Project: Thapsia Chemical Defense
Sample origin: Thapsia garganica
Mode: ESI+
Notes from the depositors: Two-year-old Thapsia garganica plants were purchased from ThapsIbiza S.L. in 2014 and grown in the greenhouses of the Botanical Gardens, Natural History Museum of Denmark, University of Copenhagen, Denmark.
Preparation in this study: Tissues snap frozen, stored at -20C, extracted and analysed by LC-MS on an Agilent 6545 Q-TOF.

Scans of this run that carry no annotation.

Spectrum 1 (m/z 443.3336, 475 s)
97.0996 21
187.0784 15
261.1340 24
261.1825 2
261.2524 1
397.4172 8
441.4504 2
443.3363 100

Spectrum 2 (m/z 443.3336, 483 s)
43.9714 1
80.0043 8
118.8781 11
230.1965 4
261.1253 21
270.7884 21
443.3365 100

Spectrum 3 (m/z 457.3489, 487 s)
62.9410 16
107.9660 39
108.0198 2
109.1006 24
261.1299 77
261.1844 5
314.1966 4
371.2041 59
371.3076 2
411.2672 14
457.3528 100

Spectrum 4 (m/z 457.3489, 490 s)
64.9761 7
457.3481 100

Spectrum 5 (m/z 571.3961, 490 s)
89.0597 100
89.0943 6
89.1078 5
310.9832 5
571.3897 8

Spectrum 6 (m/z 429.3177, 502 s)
348.0243 4
429.3201 100

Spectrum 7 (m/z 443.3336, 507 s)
440.8420 4
443.3341 100

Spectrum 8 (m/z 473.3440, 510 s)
305.1574 6
473.3442 100

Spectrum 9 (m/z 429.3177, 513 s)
71.9318 4
429.3182 100

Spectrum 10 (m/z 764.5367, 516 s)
60.0441 41
60.0734 2
60.0925 1
61.0473 1
101.0701 2
102.0646 1
102.0910 100
102.1251 7
103.0939 5
187.2216 2
306.7744 2
705.4966 2
764.5408 27

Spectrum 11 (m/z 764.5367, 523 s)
60.0443 34
60.0823 1
101.0707 4
102.0912 100
764.5386 34

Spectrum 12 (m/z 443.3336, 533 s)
41.9095 6
148.9379 3
261.1305 22
308.3079 6
382.3177 1
443.3365 100

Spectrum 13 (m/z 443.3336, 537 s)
377.1725 1
443.3341 100

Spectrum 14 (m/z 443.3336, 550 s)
100.8691 9
360.3982 3
422.0927 7
443.3379 100

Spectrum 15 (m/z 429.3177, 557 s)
428.8211 2
429.2864 12
429.3199 100
429.3941 3
429.4273 2
429.7367 2

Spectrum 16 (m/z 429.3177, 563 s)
429.3179 100
429.3785 5
429.4266 2
429.7814 19

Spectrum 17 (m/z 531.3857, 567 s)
191.8337 1
531.3867 100

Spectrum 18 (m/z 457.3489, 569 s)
261.1308 23
261.1911 1
292.0294 6
327.1785 17
327.2669 1
457.3539 100

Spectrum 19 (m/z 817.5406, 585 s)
60.0434 100
84.1042 6
102.0897 97
102.1291 8
102.1415 3
103.0941 5
275.1978 19
313.2744 10
313.3086 2
353.2755 2
492.3773 9
540.0856 2
561.2764 10
586.4545 6
591.4968 10
642.2690 6
781.4984 2
781.5273 2

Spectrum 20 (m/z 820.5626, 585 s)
60.0437 17
60.0519 5
67.0551 3
102.0890 100
102.1224 4
394.0132 6
589.4508 20
602.0535 4
610.4111 4
612.6126 3
683.4606 4
701.4246 20
721.2772 20
776.0209 6
806.1384 20
809.9462 3
815.9808 1
820.5630 52

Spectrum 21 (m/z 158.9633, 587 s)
90.9753 100
91.0074 5
